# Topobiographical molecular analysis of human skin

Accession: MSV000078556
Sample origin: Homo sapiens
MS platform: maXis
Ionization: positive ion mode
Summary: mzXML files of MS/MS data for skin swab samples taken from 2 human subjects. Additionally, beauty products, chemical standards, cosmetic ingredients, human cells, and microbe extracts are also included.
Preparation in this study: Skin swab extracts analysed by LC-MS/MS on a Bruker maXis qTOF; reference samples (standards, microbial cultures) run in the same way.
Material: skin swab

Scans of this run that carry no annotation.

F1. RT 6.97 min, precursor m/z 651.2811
79.9032:75 123.0791:65 133.0979:75 137.1331:72 155.0085:65 167.0288:78 173.1300:69 181.0141:69 201.1313:78 221.1180:69 256.0829:88 282.0966:72 282.1467:85 303.1817:72 337.1042:999 338.1051:385 364.2029:72 365.1358:118 379.1597:114 399.2285:78 451.3507:85 492.2668:72 534.8154:91 584.7296:69 627.4619:72 648.2256:121 648.3551:69 648.4102:127

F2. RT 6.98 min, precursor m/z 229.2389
83.9904:108 90.0680:105 95.0849:352 97.0658:182 97.1028:221 101.0599:240 103.0750:999 111.0808:101 111.1170:232 115.1124:112 117.0895:712 122.1038:105 125.0968:468 131.1058:472 135.1167:228 145.1211:333 146.1261:101 149.0613:124 151.0393:155 153.1267:186 159.1366:155 173.1516:151 174.1544:155 181.9489:108 187.1691:217 191.1790:360 192.1814:139 209.1911:120

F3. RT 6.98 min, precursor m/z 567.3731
133.0870:22 139.0209:26 191.8093:23 195.1170:30 208.1393:23 221.1317:28 265.1648:26 267.1485:23 275.1436:25 281.1356:24 312.2569:23 371.2227:74 403.2204:24 419.3002:24 465.3768:24 478.4641:27 487.3607:999 488.3622:240 489.3599:41 490.3671:35 518.4078:24 546.3601:38 551.3561:28 552.3517:25 553.4277:141 554.4338:49 565.3732:92 567.3691:32

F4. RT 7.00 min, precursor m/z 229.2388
96.0868:260 97.1020:614 103.0748:791 107.0913:260 109.0990:999 117.0920:416 121.0985:395 123.0791:239 123.1189:260 124.1225:302 125.0960:437 133.0998:239 135.1156:260 136.0294:260 136.1251:270 137.1304:260 149.0598:551 149.1387:312 151.0388:884 153.1279:270 159.1377:582 160.1433:270 167.1779:323 173.1508:635 182.1180:302 191.1763:343 209.1556:385 211.0933:260

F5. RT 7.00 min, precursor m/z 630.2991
105.0327:596 106.0346:220 163.0732:220 165.0841:266 233.0674:238 261.1094:705 283.1013:293 287.0830:376 295.2253:266 296.1955:229 313.2698:229 341.1852:238 371.2643:238 377.2582:422 381.2879:229 409.1287:284 426.3326:394 469.3467:238 513.3766:999 514.3723:440 529.3650:293 547.3624:293 622.9327:339 623.4423:247 627.3092:458 628.3204:293 628.3954:321 628.5531:238

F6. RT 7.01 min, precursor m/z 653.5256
119.0798:28 127.1445:28 163.0748:28 219.1474:30 298.0898:30 336.7046:29 337.1046:999 337.1528:70 338.1081:296 339.1053:75 339.2048:34 365.1363:136 366.1389:28 372.7715:29 483.3753:38 545.7548:28 570.4590:86 571.4496:61 572.4586:28 575.4106:139 576.4156:34 644.9373:39 645.4625:63 647.4238:37 647.9523:28 650.2946:30 651.2837:33 651.4094:31

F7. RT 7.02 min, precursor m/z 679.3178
89.0613:33 105.0699:30 107.0828:34 127.1086:33 141.1153:34 184.0766:33 189.1148:33 191.1409:30 239.0877:34 289.2123:33 328.1528:31 337.1048:554 337.2704:30 338.1030:70 339.1043:33 365.1345:999 366.1367:313 493.7944:33 514.2604:37 553.3010:43 557.4037:122 558.3908:78 604.4033:30 649.4058:31 661.4393:44 665.3929:36 677.3556:249 677.4708:70

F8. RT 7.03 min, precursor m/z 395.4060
105.0704:203 107.0851:105 111.1166:98 117.0707:159 125.1316:113 131.0854:192 133.0992:376 142.0804:110 145.1007:479 147.1170:129 157.1025:113 159.1176:316 163.1483:128 173.1316:159 177.1138:195 195.1224:891 201.1605:110 213.1642:138 227.1803:185 241.1945:102 247.2398:134 275.2742:224 276.2737:101 287.2754:158 289.2848:122 377.3258:999 378.3299:389 379.3270:122

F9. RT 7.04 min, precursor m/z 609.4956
133.0855:248 146.0949:112 147.1238:112 163.0751:257 164.0731:196 198.2288:117 199.1257:117 221.1165:294 223.1152:121 241.1982:182 267.1517:177 310.1524:117 333.2080:121 394.0146:121 395.3652:999 396.3655:252 397.3706:168 414.2223:135 435.2712:131 447.3758:121 509.4149:145 526.4353:117 527.4313:182 531.3870:233 532.3896:131 600.9246:248 601.4200:290 603.8997:163

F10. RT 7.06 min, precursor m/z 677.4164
98.9732:77 142.9369:77 149.0634:74 152.8327:71 163.0731:92 209.9245:74 221.1411:71 254.0599:68 255.1481:80 265.0920:71 267.1159:68 271.2575:68 310.1628:89 337.1032:859 338.1047:187 365.1370:999 366.1369:430 367.1369:86 456.3700:74 557.4023:344 558.4030:80 593.8275:68 597.4624:104 598.4673:77 631.3854:77 653.8566:68 674.4921:101 675.4612:151

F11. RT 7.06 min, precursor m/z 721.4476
146.9445:255 165.1274:255 198.1056:297 219.1620:287 231.1850:255 239.0844:382 250.2301:244 257.8868:266 283.1071:393 287.1449:244 324.1417:255 333.2316:244 365.1396:393 366.1377:542 374.2199:297 377.2595:276 425.2204:287 497.3706:244 557.4171:372 601.4233:914 602.4328:999 603.4451:340 619.4321:542 620.4422:553 621.4446:340 641.4883:414 718.3986:297 719.4659:340

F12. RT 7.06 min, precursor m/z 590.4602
124.0781:89 133.0875:140 189.1338:86 221.1361:89 283.2364:80 287.1819:73 329.3062:76 337.1048:200 355.2651:73 365.1342:95 379.3066:73 385.1843:86 393.3557:86 393.8133:89 411.3593:121 479.2384:73 483.2907:89 525.3026:73 533.3584:80 571.8102:80 578.9200:118 579.4125:140 581.3842:95 581.8928:105 587.4272:487 587.9227:999 588.4213:410 588.9289:239

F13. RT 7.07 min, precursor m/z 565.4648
102.0670:69 118.1076:72 124.0848:66 133.0858:189 144.0760:72 149.0659:66 152.1036:74 177.1128:141 199.1229:72 207.1108:88 325.1951:101 340.2125:66 341.2585:72 366.2167:72 405.9080:69 406.2485:72 461.7763:77 471.3148:69 487.3645:72 507.7967:77 508.3256:72 556.8959:999 557.3953:624 557.8994:199 559.3748:210 559.8774:234 562.4114:96 563.3812:69

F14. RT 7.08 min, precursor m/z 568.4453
116.0830:94 133.0867:141 144.0784:101 177.1092:148 199.1173:127 327.7531:181 333.1873:119 374.2739:94 462.2592:101 509.2360:105 517.3594:167 548.8824:101 551.2588:94 556.9066:210 557.4016:420 557.8968:206 558.4130:101 558.9133:101 559.3729:315 559.8701:148 560.3745:210 560.4186:94 565.4125:728 565.5340:98 565.9108:999 566.4124:311 566.7484:109 566.9146:127

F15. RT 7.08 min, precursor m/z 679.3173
107.0849:35 119.0885:40 146.0901:44 189.1120:35 203.1468:37 258.1583:39 293.8447:35 299.1239:39 301.0941:39 322.8972:39 325.2525:44 337.1033:593 338.1093:185 363.2282:39 365.1361:999 366.1386:262 381.1522:35 405.2232:44 427.7253:52 483.0723:42 505.3041:44 540.7125:44 592.8784:35 603.4552:42 657.6093:42 676.4666:64 677.3690:82 677.4766:44

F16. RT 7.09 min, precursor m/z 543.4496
119.1341:65 124.0849:65 129.1590:68 133.0857:201 144.0765:65 175.1320:76 177.1106:131 179.1863:65 221.1377:76 233.0763:86 265.1614:101 286.7241:76 297.2494:70 327.0984:70 331.2108:68 337.1011:136 418.3605:93 498.4863:70 510.5055:76 528.8453:73 534.8864:999 535.3842:448 535.8856:216 537.3644:340 537.8583:237 538.3652:103 541.3178:70 541.3542:88

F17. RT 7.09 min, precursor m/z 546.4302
102.0671:93 133.0855:287 177.1098:159 254.1480:138 269.0760:75 313.2135:75 329.3090:114 330.2525:75 333.1859:153 337.1040:114 338.1047:179 372.7946:99 377.2189:111 391.1901:87 421.2366:108 495.3643:75 534.8829:461 535.3847:511 535.8868:230 536.3976:167 537.3567:338 537.8617:329 540.8931:84 543.2925:84 543.3945:999 543.8968:954 544.4022:476 544.8999:320

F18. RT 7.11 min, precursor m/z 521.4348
133.0850:80 177.1138:35 227.1649:36 241.2539:52 243.1497:47 254.1393:106 285.2804:62 289.1621:44 295.6901:40 305.7422:53 329.3029:65 371.7882:40 406.7556:44 413.3206:37 415.7599:42 415.8170:42 417.2381:42 417.7480:52 457.1716:36 489.3578:44 504.3694:42 512.8699:999 513.3729:580 513.8743:177 514.3746:112 515.3506:319 515.8494:130 516.3611:39

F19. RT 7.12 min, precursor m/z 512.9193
104.0431:333 111.1200:391 124.0782:333 133.0857:622 158.9947:376 188.1072:347 199.0724:391 199.0943:333 201.1651:333 218.1067:391 233.0785:333 241.1149:362 245.1422:362 254.1488:347 286.2058:420 289.1736:347 371.2438:362 384.2330:347 414.7811:405 425.7088:434 489.6543:376 501.8248:347 502.3097:362 504.3593:492 510.3316:362 510.4085:362 510.7674:405 511.3435:999

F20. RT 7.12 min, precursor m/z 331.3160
100.9692:47 105.0328:587 106.0407:45 106.0770:47 117.9154:57 125.1303:57 131.0824:57 132.0928:47 149.0597:999 150.0652:166 151.1097:59 154.1310:54 156.1444:47 161.1304:52 168.8738:45 240.2389:45 242.0173:45 244.2309:45 295.1995:90 310.1735:59 313.2733:114 314.2771:78 318.1948:52

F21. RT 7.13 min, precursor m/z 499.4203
124.0804:42 131.0691:57 133.0854:160 177.1101:63 243.1562:58 254.1412:73 262.1092:45 285.2783:48 295.6900:58 309.1839:49 347.3423:42 362.2361:55 385.2469:63 392.7490:132 393.2499:63 419.2229:60 421.1976:52 421.2487:51 490.8571:999 490.9868:57 491.3585:635 491.8553:232 492.3672:151 493.3359:466 493.8390:192 494.3422:78 497.2852:42 497.3583:250

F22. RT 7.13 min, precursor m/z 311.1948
92.0264:80 105.0706:102 107.0514:69 108.0493:24 115.0538:61 115.0911:23 117.0698:84 118.0784:173 119.0819:65 125.0612:46 133.0818:30 133.1020:49 135.0442:986 136.0459:119 146.0721:172 147.0443:50 147.0752:36 150.0710:25 151.1088:45 160.0921:28 161.0965:999 162.0992:131 177.0532:130 203.1060:83 204.1115:35 255.0994:103 256.1099:44 291.2736:24

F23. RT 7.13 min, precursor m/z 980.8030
91.0576:175 218.1183:149 241.1982:162 266.9308:162 287.1787:142 291.1379:149 291.1990:142 317.1351:142 341.2475:162 376.0917:155 401.1310:162 428.7663:142 433.1458:189 436.2259:142 567.1793:169 617.6438:142 652.3985:290 659.3288:162 662.3138:149 672.2405:317 674.2329:999 675.2385:378 753.3931:155 856.3555:169 966.7076:162 976.0154:155 977.5670:202 977.6530:250

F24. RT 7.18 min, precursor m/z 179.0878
89.0350:36 90.0429:38 103.0534:169 107.0828:40 116.8791:48 118.0410:134 119.0475:42 131.0572:40 133.0634:184 134.0723:35 148.0529:46 161.0597:999 162.0615:117

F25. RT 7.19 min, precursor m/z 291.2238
102.0455:28 103.0543:61 105.0690:27 118.0413:125 119.0455:24 129.0415:22 132.0493:21 133.0646:169 134.0748:26 146.0372:22 161.0604:999 162.0628:74 165.0916:33 179.0697:365 180.0734:38 182.0749:25 209.0870:21

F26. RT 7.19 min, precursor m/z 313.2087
103.0545:22 105.0332:32 105.0712:53 118.0775:79 125.0626:22 131.0467:21 133.0990:22 135.0440:286 136.0472:38 137.0492:24 146.0721:57 147.0736:28 149.0596:99 150.0631:21 161.0957:409 162.1005:35 177.0535:74 199.0261:22 203.1022:46 255.1004:25 311.1638:999

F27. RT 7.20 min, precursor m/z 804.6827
133.0852:557 177.1109:253 221.1343:130 238.1261:115 285.2747:186 293.1774:724 294.1817:160 309.1912:126 311.1893:676 312.1971:115 329.1949:256 329.2985:100 331.3298:108 353.2093:134 353.2626:171 371.2270:115 373.3280:141 398.2567:123 473.3048:123 477.3206:123 547.4070:479 548.4039:338 743.5464:126 787.5789:999 788.5806:364 789.5499:200 789.5897:223 802.4790:111

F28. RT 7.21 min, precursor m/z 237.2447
91.0519:107 93.0694:197 95.0850:142 105.0323:339 107.0869:90 109.1045:313 111.0801:86 121.1024:395 125.0923:86 125.1301:90 135.1167:433 137.1320:257 139.1144:90 149.1353:159 150.1359:120 151.1495:137 153.0195:90 153.1622:99 155.1396:111 163.0752:163 164.1542:99 165.1682:99 177.1596:99 192.1150:116 205.2264:99 217.2117:94 219.2114:999 220.2117:283

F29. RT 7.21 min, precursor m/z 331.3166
95.0868:99 101.0590:41 105.0339:225 106.0372:66 109.0650:36 111.1178:34 123.1167:69 125.1331:45 131.1095:34 137.1329:64 148.8232:41 149.0583:999 150.0632:93 178.9892:38 199.1031:39 219.2060:39 219.2443:34 239.2378:328 240.2424:32 257.2465:76 258.2572:42 273.1780:32 290.1581:36 311.1805:32 313.2725:497 314.2771:92 315.2662:74 329.1474:34

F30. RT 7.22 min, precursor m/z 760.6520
113.0587:75 117.0704:92 133.0864:142 177.1083:165 197.2235:60 221.1364:177 253.8792:72 265.1631:112 285.2803:187 286.2784:65 308.1560:60 309.1892:65 317.1986:60 324.7863:60 329.3058:202 353.2137:127 374.3237:60 385.1140:60 386.7232:67 479.3080:60 547.3350:87 548.3306:75 656.4996:92 743.5527:999 743.6769:67 744.5535:407 745.5541:205 757.5178:77

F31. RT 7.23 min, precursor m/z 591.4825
107.0494:27 145.1019:22 157.1020:22 301.2127:56 304.2604:110 411.3611:999 412.3658:297 413.3697:89 429.3725:90 430.3784:36 589.4014:26

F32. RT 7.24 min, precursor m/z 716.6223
117.0893:90 133.0851:259 161.1156:79 175.0958:71 177.1121:92 178.1101:46 197.2338:48 221.1360:100 241.2559:62 265.1640:79 285.2777:243 286.2819:49 309.1919:115 329.3055:120 330.3037:62 337.1043:146 353.2117:61 401.1692:64 461.3789:56 503.3039:120 505.4067:62 549.4348:59 603.1326:61 699.5237:999 700.5292:473 701.5389:123 702.5361:72 714.4358:72

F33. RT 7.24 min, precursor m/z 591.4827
111.1179:21 121.1007:24 147.1152:25 149.1343:24 157.1014:24 173.1317:21 304.2604:42 411.3621:999 412.3645:440 413.3638:49 429.3716:158 430.3752:26

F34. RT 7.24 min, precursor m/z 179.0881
90.0453:38 91.0538:48 102.0474:78 103.0569:31 112.9890:33 117.0339:65 118.0410:99 119.0450:35 133.0647:195 134.0630:31 160.1978:33 161.0592:999 162.0622:207 163.0694:60

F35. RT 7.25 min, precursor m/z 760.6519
156.0797:309 165.1606:285 177.1109:262 229.1562:274 231.0882:262 265.1644:381 286.2749:345 292.2040:309 311.2072:262 343.2558:285 380.8766:262 414.1210:309 435.3665:274 436.3088:274 441.2609:262 449.3068:416 452.1154:262 466.2262:285 469.2208:297 471.2376:369 486.7632:274 487.0352:274 615.3676:297 686.3059:262 743.5546:999 744.5572:333 757.0538:262 758.1702:285

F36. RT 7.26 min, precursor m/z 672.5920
117.0888:61 133.0864:182 163.0745:43 175.0936:65 177.1120:260 209.1531:40 221.1377:101 265.1643:77 283.1721:36 285.2777:183 291.1989:37 309.1905:67 315.1234:87 329.3083:173 330.3058:59 353.2149:47 365.1315:48 397.2349:42 415.2599:40 459.2788:146 461.2781:46 523.4238:48 567.4438:38 611.4749:57 655.4988:999 656.5013:427 657.5066:127 658.5002:75

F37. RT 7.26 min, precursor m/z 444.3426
107.0832:58 133.0901:97 135.0409:43 151.0963:297 165.9153:60 231.0550:50 234.1602:43 285.1940:66 285.2780:47 289.1835:43 297.2389:50 299.1823:45 321.2130:50 323.2760:43 347.2644:47 347.3145:999 348.3156:254 349.3184:74 356.6869:45 360.0369:47 364.2330:45 364.3416:114 369.2211:62 393.3084:50 401.2345:45 407.2710:45 426.3569:47 428.3546:50

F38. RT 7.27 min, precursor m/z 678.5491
119.0819:47 135.1241:42 142.0805:40 149.0634:44 181.0889:40 192.1757:53 208.1163:57 211.0784:44 229.8084:55 277.2120:45 307.2632:42 337.1041:528 338.1081:102 365.1349:999 365.4256:53 366.1376:378 367.1405:53 369.2989:51 370.1501:44 440.2132:42 505.2727:49 566.3744:51 607.4375:42 654.0143:47 658.5035:55 674.5316:79 675.4057:55 675.5318:79

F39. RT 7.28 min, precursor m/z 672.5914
117.0929:92 131.0674:90 133.0864:269 149.0585:75 161.1134:86 163.0775:77 177.1115:214 181.1188:60 197.2257:66 221.1360:73 265.1636:124 285.2756:248 291.1854:56 309.1972:111 318.6630:66 329.3055:154 330.3070:77 343.1479:86 353.2161:103 441.2710:98 459.2773:242 460.2785:71 567.4433:71 611.4692:66 655.5011:999 656.5003:744 657.5057:56 669.4795:64

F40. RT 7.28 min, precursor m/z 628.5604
111.1170:25 133.0869:190 175.0969:36 177.1124:118 179.1250:26 197.2299:59 221.1352:70 241.2463:32 265.1686:87 285.2790:210 286.2797:80 287.2865:33 309.1896:46 329.3028:72 353.2142:37 373.3309:32 397.2448:47 415.2530:126 416.2551:64 417.3506:36 523.4189:28 525.4049:36 547.3975:28 567.4346:27 611.4706:999 612.4750:462 613.4830:73 626.4460:31

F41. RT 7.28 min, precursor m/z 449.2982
103.0779:41 121.0974:43 135.0455:39 145.0130:37 160.9940:37 174.1360:43 195.0864:37 208.1738:39 215.1829:41 239.1479:76 249.2247:41 268.1732:57 270.2317:37 288.2174:37 311.1827:43 311.2844:37 321.1061:44 325.2883:39 347.3189:46 348.3082:41 349.3188:37 369.2967:999 370.2151:37 370.3037:412 385.1493:44 409.1592:46 434.2182:41 447.2960:59

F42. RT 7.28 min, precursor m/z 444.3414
106.1097:57 113.0968:62 119.0906:59 133.0861:116 151.0960:335 174.0993:54 179.1436:59 183.1120:54 199.1453:54 207.1852:54 215.1829:64 218.1594:57 221.2480:67 227.2266:62 240.1808:64 285.2787:106 289.1261:54 297.2137:57 299.2511:67 307.2284:62 337.1132:64 347.3155:999 348.3186:255 361.1734:62 392.1894:57 409.3724:75 411.3138:85 425.3901:59

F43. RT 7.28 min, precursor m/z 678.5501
103.0739:56 199.1285:65 255.1291:47 283.2632:54 305.1305:54 312.9424:51 337.1037:529 338.1020:184 339.1120:61 339.2852:49 355.2465:47 365.1339:999 366.1375:463 367.1398:100 407.0705:47 423.2343:54 427.2648:49 438.3505:47 455.3513:47 457.3533:49 471.2339:51 501.2939:51 505.8093:47 521.2910:56 645.4441:51 667.9544:63 675.4727:75 675.4922:70

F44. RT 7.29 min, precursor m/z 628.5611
117.0899:30 133.0853:100 141.1648:29 177.1116:155 197.2220:28 221.1400:132 222.1443:28 223.1530:28 241.2493:31 265.1620:57 269.1689:31 270.2829:24 285.2767:148 286.2808:49 309.1910:54 329.3051:167 330.3060:48 353.2132:63 373.3320:28 397.2438:29 415.2542:192 416.2605:33 523.4240:47 524.4209:24 567.4529:26 611.4739:999 612.4760:309 613.4800:65

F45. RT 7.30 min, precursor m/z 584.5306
133.0853:151 177.1116:168 189.0791:29 197.2213:46 221.1388:74 225.1094:29 241.2538:34 242.2603:32 265.1629:60 283.1807:41 285.2778:123 286.2815:62 309.1859:39 327.1987:63 329.3019:170 330.3014:60 371.2267:240 372.2291:36 373.3332:42 374.3315:33 417.3576:32 479.3872:36 523.4182:44 567.4453:999 568.4518:294 569.4497:125 570.4574:46 582.4332:38

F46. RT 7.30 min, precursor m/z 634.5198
95.0875:588 123.0327:558 133.0931:646 178.1151:646 181.1263:676 204.0784:617 206.1018:588 220.2170:852 232.0711:588 244.1375:588 249.1273:588 270.2795:999 271.2884:646 303.0880:588 349.1937:558 385.1998:558 431.4175:558 442.3265:588 445.3467:558 453.3232:617 455.7712:735 471.1160:735 493.3125:676 523.7151:852 570.7816:441 596.2864:558 618.6618:646 632.4642:823

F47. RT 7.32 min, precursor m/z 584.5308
95.0837:38 117.0898:35 133.0842:153 134.0860:36 177.1096:111 195.2114:38 216.1406:35 221.1379:80 265.1654:51 280.0630:46 283.1762:45 283.2632:54 284.1612:42 285.2799:166 286.2881:36 309.1975:68 327.1983:38 329.3048:81 371.2269:224 373.3306:46 403.2505:36 447.0857:39 479.3973:54 566.9802:35 567.1649:36 567.4457:999 568.4477:517 569.4565:69

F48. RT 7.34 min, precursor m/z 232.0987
105.0334:430 105.0657:57 106.0380:75 126.0326:57 128.0631:60 135.1171:57 137.0399:57 149.0367:66 150.0458:129 151.0543:207 152.0534:106 155.0480:60 169.0655:198 173.9943:60 174.0396:66 175.0526:66 176.0627:341 177.0670:126 179.0703:66 195.0808:72 201.0562:164 202.0634:333 203.0715:496 204.0805:999 205.0830:316 206.0676:60 222.0947:92 223.0944:63

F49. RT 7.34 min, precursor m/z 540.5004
129.1183:23 133.0845:139 134.0896:29 167.1058:24 177.1109:175 197.2235:36 221.1373:133 241.2529:38 265.1655:41 283.1778:44 285.2780:129 287.0674:31 309.2052:29 327.2009:246 328.2013:41 329.3058:107 413.3212:36 435.3661:25 436.3711:31 479.3906:36 480.3926:24 495.3839:25 505.3522:24 523.4203:999 524.4257:326 525.4244:107 526.4313:28 537.3471:28

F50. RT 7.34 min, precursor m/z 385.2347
105.0351:110 127.0772:105 145.0955:137 173.9891:110 199.0274:100 200.9817:121 208.0418:121 245.1794:137 251.0549:116 257.2231:131 272.0689:999 273.0703:231 280.0231:110 303.0396:100 322.1972:105 324.3279:158 343.2227:100 347.2940:110 351.2515:105 352.1427:110 366.2927:121 370.2763:131 383.2803:210

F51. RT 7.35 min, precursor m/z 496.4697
133.0855:172 177.1125:144 178.1155:24 197.2245:23 221.1384:37 239.1486:22 241.2525:21 265.1654:25 283.1745:186 284.1781:24 285.2785:106 329.3047:60 413.3224:109 414.3276:82 415.3326:30 479.3934:999 480.3967:284 481.4006:51
